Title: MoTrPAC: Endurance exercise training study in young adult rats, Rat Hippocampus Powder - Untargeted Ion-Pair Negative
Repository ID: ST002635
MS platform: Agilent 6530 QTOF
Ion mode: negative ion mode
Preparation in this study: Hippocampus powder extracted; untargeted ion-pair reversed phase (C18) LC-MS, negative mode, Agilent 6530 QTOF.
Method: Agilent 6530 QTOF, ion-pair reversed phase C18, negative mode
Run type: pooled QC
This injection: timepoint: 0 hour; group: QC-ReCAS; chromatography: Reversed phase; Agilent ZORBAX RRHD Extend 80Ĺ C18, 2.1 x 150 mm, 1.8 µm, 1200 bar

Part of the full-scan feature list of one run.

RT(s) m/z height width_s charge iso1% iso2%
824 757.525 1.5e3 7 - - -
824 500.250 1.5e3 4 - - -
824 714.040 1.4e3 17 - - -
824 674.047 1.1e3 9 - - -
825 796.496 2.8e3 7 1 43 -
825 816.058 1.8e3 35 - - -
825 623.018 1.8e3 14 - - -
825 738.042 1.7e3 23 - - -
825 778.054 1.7e3 8 - - -
825 880.068 1.3e3 14 - - -
825 924.051 1.3e3 18 - - -
826 401.898 3.5e3 56 - - -
826 995.658 3.0e3 5 1 65 42
826 313.238 2.9e3 7 - - -
826 701.027 2.5e3 14 - - -
826 734.046 1.9e3 20 - - -
826 567.390 1.8e3 4 - - -
826 376.233 1.7e3 10 - - -
826 667.014 1.7e3 6 - - -
826 63.994 1.5e3 10 - - -
826 395.242 1.4e3 8 - - -
826 832.593 1.4e3 4 - - -
826 882.072 1.3e3 9 - - -
826 858.068 1.2e3 17 - - -
826 653.021 1.2e3 8 - - -
826 943.072 1.1e3 7 - - -
826 579.007 1.0e3 9 - - -
827 782.479 2.9e3 5 - - -
827 835.568 2.0e3 5 - - -
827 711.032 1.9e3 16 - - -
827 804.527 1.9e3 5 - - -
827 823.057 1.8e3 11 - - -
827 694.035 1.7e3 8 - - -
827 798.047 1.6e3 50 - - -
827 840.056 1.6e3 38 - - -
827 721.032 1.6e3 15 - - -
827 870.065 1.5e3 20 - - -
827 782.044 1.4e3 23 - - -
827 793.523 1.4e3 5 - - -
827 874.061 1.4e3 27 - - -
827 907.070 1.3e3 10 - - -
827 670.032 1.1e3 13 - - -
827 445.303 9.5e2 5 - - -
828 757.034 2.5e3 13 1 68 -
828 685.021 1.8e3 13 - - -
828 790.050 1.8e3 14 - - -
828 810.058 1.8e3 34 - - -
828 808.048 1.7e3 13 - - -
828 826.061 1.6e3 8 - - -
828 772.053 1.6e3 20 - - -
828 848.059 1.6e3 32 - - -
828 800.062 1.4e3 19 - - -
828 680.038 1.4e3 21 - - -
828 878.071 1.4e3 11 - - -
828 569.012 1.2e3 5 - - -
828 884.065 1.2e3 32 - - -
828 562.999 1.2e3 11 - - -
828 565.013 1.1e3 12 - - -
828 894.072 9.7e2 9 - - -
829 800.044 1.8e3 15 - - -
829 754.041 1.6e3 14 - - -
829 860.060 1.5e3 18 - - -
829 843.052 1.5e3 18 - - -
829 708.042 1.5e3 17 - - -
829 636.012 1.5e3 8 - - -
829 812.057 1.5e3 7 - - -
829 714.033 1.4e3 19 - - -
829 887.059 1.3e3 16 - - -
829 595.003 1.3e3 8 - - -
829 650.032 1.1e3 8 - - -
829 876.065 1.1e3 33 - - -
829 971.052 1.1e3 8 - - -
830 868.066 2.6e3 68 - - -
830 804.059 2.2e3 26 - - -
830 785.052 2.0e3 12 - - -
830 655.017 2.0e3 11 - - -
830 799.048 1.8e3 14 - - -
830 762.045 1.7e3 18 - - -
830 784.059 1.7e3 7 - - -
830 834.052 1.7e3 5 - - -
830 778.044 1.6e3 10 - - -
830 770.060 1.6e3 21 - - -
830 722.042 1.6e3 13 - - -
830 649.016 1.6e3 14 1 59 -
830 776.042 1.6e3 23 - - -
830 738.053 1.6e3 17 - - -
830 744.041 1.6e3 21 - - -
830 814.070 1.4e3 9 - - -
830 889.063 1.3e3 9 - - -
830 919.038 1.3e3 12 - - -
830 474.980 1.3e3 17 - - -
830 894.058 1.2e3 15 - - -
830 601.018 1.1e3 12 - - -
830 914.070 9.8e2 18 - - -
830 932.056 9.5e2 12 - - -
830 493.331 9.3e2 9 - - -
831 496.307 2.6e3 10 - - -
831 705.022 1.9e3 4 - - -
831 703.030 1.8e3 9 - - -
831 746.045 1.8e3 13 - - -
831 689.034 1.7e3 5 - - -
831 635.014 1.5e3 13 - - -
831 663.024 1.4e3 9 - - -
831 912.074 1.4e3 8 - - -
831 596.002 1.3e3 24 - - -
831 706.037 1.3e3 7 - - -
831 398.215 1.3e3 5 - - -
831 100.934 1.3e3 28 - - -
831 545.009 1.1e3 5 - - -
831 947.054 1.1e3 33 - - -
831 672.032 1.0e3 7 - - -
832 571.853 3.7e3 44 - - -
832 287.121 2.5e3 4 - - -
832 755.024 2.0e3 12 - - -
832 112.986 1.9e3 35 - - -
832 390.001 1.8e3 31 - - -
832 473.221 1.8e3 22 - - -
832 661.024 1.7e3 15 - - -
832 633.022 1.5e3 17 - - -
832 681.014 1.4e3 15 - - -
832 896.071 1.3e3 20 - - -
832 627.013 1.3e3 7 - - -
832 882.064 1.3e3 11 - - -
832 933.058 1.2e3 8 - - -
832 877.053 1.1e3 14 - - -
832 702.028 1.1e3 7 - - -
832 892.072 1.0e3 21 - - -
832 688.031 1.0e3 11 - - -
832 937.055 9.6e2 10 - - -
832 1085.048 9.4e2 8 - - -
833 231.943 2.7e3 38 - - -
833 492.259 2.4e3 6 - - -
833 673.016 2.2e3 9 - - -
833 489.282 1.8e3 6 - - -
833 802.057 1.6e3 13 - - -
833 795.048 1.5e3 9 - - -
833 758.051 1.5e3 17 - - -
833 817.044 1.3e3 13 - - -
833 639.002 1.3e3 14 - - -
833 902.074 1.2e3 14 - - -
833 823.045 1.2e3 6 - - -
833 890.077 1.1e3 12 - - -
833 1025.057 1.0e3 12 - - -
833 906.076 9.5e2 11 - - -
833 910.057 9.5e2 7 - - -
833 603.003 8.9e2 11 - - -
833 1099.048 8.7e2 7 - - -
834 696.025 1.5e3 8 - - -
834 1002.113 1.4e3 4 - - -
834 115.920 1.4e3 31 - - -
834 643.014 1.3e3 12 - - -
834 684.028 1.2e3 11 - - -
834 872.060 1.2e3 26 - - -
834 845.045 1.2e3 11 - - -
834 904.056 1.0e3 10 - - -
834 886.070 9.5e2 14 - - -
835 679.016 1.3e3 6 - - -
835 930.070 1.2e3 25 - - -
835 1161.051 1.1e3 6 - - -
835 917.050 1.1e3 15 - - -
835 900.073 1.0e3 11 - - -
835 623.003 9.5e2 6 - - -
836 846.080 1.6e3 11 - - -
836 792.057 1.4e3 13 - - -
836 812.046 1.3e3 5 - - -
836 1089.046 1.2e3 4 - - -
836 795.029 1.0e3 8 - - -
836 856.053 1.0e3 7 - - -
836 1063.040 9.7e2 6 - - -
837 143.991 1.6e3 42 - - -
837 818.057 1.4e3 17 - - -
837 1195.049 1.2e3 4 - - -
837 931.039 9.8e2 6 - - -
837 915.048 9.0e2 16 - - -
837 961.032 8.8e2 9 - - -
838 1061.051 1.2e3 7 - - -
838 709.041 1.2e3 7 - - -
838 513.993 1.1e3 14 - - -
838 633.009 1.1e3 10 - - -
838 731.022 9.9e2 8 - - -
838 693.023 9.6e2 15 - - -
838 860.068 9.2e2 5 - - -
839 401.336 1.4e3 9 - - -
839 1171.049 1.4e3 7 - - -
839 1131.059 1.3e3 8 - - -
839 669.013 1.3e3 6 - - -
839 888.075 1.1e3 11 - - -
839 997.055 1.1e3 9 - - -
839 943.045 1.1e3 17 - - -
839 907.040 1.1e3 9 - - -
839 890.046 9.5e2 6 - - -
840 1075.049 1.6e3 15 - - -
840 1039.041 1.5e3 13 - - -
840 402.298 1.4e3 27 - - -
840 854.067 1.2e3 6 - - -
840 919.029 1.1e3 8 - - -
840 834.048 1.1e3 16 - - -
840 1023.042 1.0e3 10 - - -
840 766.038 8.9e2 8 - - -
841 953.044 2.5e3 75 - - -
841 1091.041 1.8e3 22 - - -
841 1133.060 1.7e3 7 - - -
841 1041.040 1.5e3 19 - - -
841 991.038 1.2e3 9 - - -
841 883.041 9.2e2 7 - - -
842 1047.047 1.5e3 16 - - -
842 841.044 9.5e2 8 - - -
843 1032.041 1.1e3 8 - - -
843 800.037 9.1e2 6 - - -
844 1057.041 1.5e3 20 - - -
844 1019.041 1.3e3 17 - - -
844 1002.062 1.2e3 7 - - -
844 598.974 1.1e3 8 - - -
844 1094.075 1.1e3 9 - - -
844 826.045 1.0e3 9 - - -
844 791.027 9.3e2 9 - - -
844 701.020 9.3e2 8 - - -
844 893.047 9.2e2 14 - - -
844 1102.047 8.9e2 8 - - -
845 1163.058 1.9e3 17 1 63 -
845 1119.050 1.8e3 28 1 76 -
845 1095.054 1.5e3 15 - - -
845 1048.069 1.5e3 11 - - -
845 989.047 1.5e3 11 - - -
845 1007.040 1.3e3 14 - - -
845 999.043 1.2e3 7 - - -
845 1198.075 1.2e3 15 - - -
845 995.046 1.1e3 16 - - -
845 945.040 1.0e3 16 - - -
845 497.165 1.0e3 8 - - -
846 387.025 2.1e3 28 - - -
846 1115.052 2.0e3 25 - - -
846 1179.050 2.0e3 20 - - -
846 1167.053 1.8e3 18 - - -
846 1135.051 1.8e3 18 1 78 -
846 1143.056 1.7e3 24 - - -
846 1035.034 1.7e3 17 - - -
846 1109.049 1.7e3 23 - - -
846 1065.045 1.7e3 24 - - -
846 1029.040 1.5e3 8 - - -
846 1032.069 1.4e3 11 - - -
846 1182.067 1.3e3 18 - - -
846 971.026 1.2e3 9 - - -
846 1196.061 1.1e3 8 - - -
846 960.040 1.1e3 4 - - -
846 939.026 9.9e2 14 - - -
846 992.052 8.9e2 8 - - -
846 802.042 8.8e2 9 - - -
847 1129.051 2.0e3 18 - - -
847 1185.053 2.0e3 27 - - -
847 1085.043 1.8e3 11 - - -
847 1037.045 1.8e3 23 - - -
847 1151.052 1.8e3 25 1 65 -
847 1142.067 1.4e3 16 - - -
847 1114.052 1.4e3 15 - - -
847 1025.039 1.3e3 21 1 101 -
847 1051.043 1.3e3 16 - - -
847 1050.037 1.2e3 11 - - -
847 959.035 1.1e3 11 - - -
847 951.028 1.1e3 12 - - -
847 958.051 1.0e3 20 - - -
847 935.035 8.9e2 7 - - -
848 1187.056 2.1e3 23 - - -
848 1105.045 1.9e3 22 - - -
848 1093.039 1.9e3 10 - - -
848 1183.056 1.8e3 19 1 74 -
848 1107.049 1.8e3 16 - - -
848 315.254 1.8e3 5 - - -
848 1068.052 1.7e3 14 - - -
848 1113.067 1.7e3 7 - - -
848 1066.064 1.5e3 8 - - -
848 474.978 1.5e3 10 - - -
848 1081.051 1.5e3 7 - - -
848 1058.052 1.4e3 8 - - -
848 1073.040 1.4e3 17 - - -
848 1098.066 1.4e3 6 - - -
848 1190.064 1.4e3 16 - - -
848 1033.046 1.3e3 30 - - -
848 1050.062 1.3e3 7 - - -
848 1056.055 1.3e3 11 - - -
848 1084.063 1.3e3 15 - - -
848 975.040 1.2e3 8 1 95 -
848 1009.041 1.2e3 12 - - -
848 954.047 1.2e3 13 - - -
848 1003.034 1.2e3 18 - - -
848 956.051 1.1e3 7 - - -
848 911.016 1.0e3 9 - - -
849 316.920 2.8e3 35 - - -
849 1139.052 2.3e3 21 - - -
849 1123.024 2.3e3 19 - - -
849 1087.043 2.1e3 13 - - -
849 1083.041 2.0e3 10 - - -
849 1075.035 2.0e3 12 - - -
849 1161.051 2.0e3 10 1 87 -
849 1021.038 1.8e3 14 - - -
849 1103.050 1.8e3 16 - - -
849 1145.053 1.7e3 22 1 97 -
849 1191.060 1.7e3 22 - - -
849 1175.054 1.7e3 24 - - -
849 1059.045 1.6e3 20 - - -
849 1079.048 1.6e3 30 - - -
849 1043.046 1.6e3 23 1 75 90
849 985.024 1.4e3 22 - - -
849 1023.041 1.4e3 5 - - -
849 1011.032 1.4e3 12 - - -
849 573.311 1.3e3 11 - - -
849 1012.048 1.2e3 12 - - -
849 973.011 1.2e3 15 - - -
849 974.054 1.2e3 12 - - -
849 1150.072 1.1e3 16 - - -
849 931.038 1.1e3 9 - - -
849 595.991 1.0e3 10 - - -
849 915.030 1.0e3 8 - - -
849 987.047 9.2e2 10 - - -
849 927.023 8.8e2 10 - - -
851 1149.053 2.2e3 22 - - -
851 1189.058 2.1e3 17 - - -
851 1147.053 2.0e3 19 - - -
851 1155.050 1.8e3 9 - - -
851 1067.045 1.8e3 21 - - -
851 472.258 1.7e3 33 - - -
851 1141.053 1.7e3 25 - - -
851 1052.062 1.6e3 12 - - -
851 1126.062 1.5e3 13 1 112 90
851 1108.061 1.5e3 15 - - -
851 1170.067 1.5e3 23 - - -
851 1074.060 1.4e3 13 - - -
851 1030.057 1.4e3 6 - - -
851 1092.066 1.3e3 27 - - -
851 993.032 1.3e3 13 - - -
851 1138.065 1.2e3 13 - - -
851 1016.049 1.2e3 13 - - -
851 979.038 1.1e3 7 - - -
851 1034.049 1.1e3 17 - - -
851 973.035 1.1e3 21 - - -
851 826.013 1.0e3 11 - - -
851 948.035 9.3e2 12 - - -
852 467.286 3.5e3 21 - - -
852 1038.030 2.4e3 9 1 70 -
852 468.286 2.3e3 15 - - -
852 1089.030 2.0e3 7 - - -
852 1195.059 2.0e3 16 - - -
852 1181.054 1.9e3 23 - - -
852 1117.043 1.8e3 25 1 86 -
852 1080.058 1.7e3 9 - - -
852 1116.065 1.7e3 15 - - -
852 1166.059 1.7e3 13 - - -
852 1111.046 1.6e3 11 - - -
852 1053.041 1.6e3 9 - - -
852 1174.069 1.6e3 19 - - -
852 1015.026 1.6e3 11 - - -
852 1077.043 1.5e3 20 1 75 -
852 1005.034 1.5e3 27 - - -
852 1164.071 1.5e3 8 - - -
852 1028.051 1.4e3 9 - - -
852 1178.066 1.4e3 16 - - -
852 1094.059 1.4e3 10 - - -
852 1046.060 1.4e3 20 - - -
852 1036.058 1.4e3 11 - - -
852 970.052 1.4e3 13 - - -
852 1017.036 1.3e3 24 - - -
852 962.053 1.3e3 9 - - -
852 990.044 1.1e3 10 - - -
852 498.291 1.1e3 10 - - -
852 964.061 9.9e2 6 - - -
852 528.474 9.4e2 7 - - -
853 1193.055 1.8e3 21 - - -
853 1111.011 1.7e3 22 - - -
853 1121.014 1.7e3 14 - - -
853 1101.019 1.7e3 12 - - -
853 1082.020 1.6e3 16 - - -
853 965.029 1.4e3 6 1 92 -
853 141.013 1.3e3 16 - - -
853 954.013 1.1e3 11 - - -
853 914.042 8.9e2 7 - - -
854 571.836 3.6e3 24 - - -
854 327.187 3.0e3 21 - - -
854 486.861 2.3e3 13 - - -
854 1117.009 2.1e3 24 - - -
854 1137.016 2.1e3 24 - - -
854 1174.030 1.9e3 12 - - -
854 1077.004 1.9e3 33 - - -
854 868.035 1.9e3 11 - - -
854 1083.011 1.7e3 14 - - -
854 1188.024 1.6e3 10 - - -
854 1037.016 1.5e3 9 - - -
854 1087.008 1.5e3 10 - - -
854 1029.006 1.4e3 13 - - -
854 1033.011 1.3e3 12 - - -
854 1002.017 1.3e3 16 - - -
854 512.294 1.2e3 10 - - -
854 415.342 1.1e3 9 - - -
854 556.967 9.7e2 9 - - -
854 941.004 9.7e2 19 - - -
854 920.010 9.4e2 7 - - -
855 1090.056 1.8e3 16 - - -
855 1093.025 1.8e3 7 - - -
855 1113.018 1.7e3 13 - - -
855 969.018 1.6e3 15 1 72 -
855 1156.059 1.5e3 17 - - -
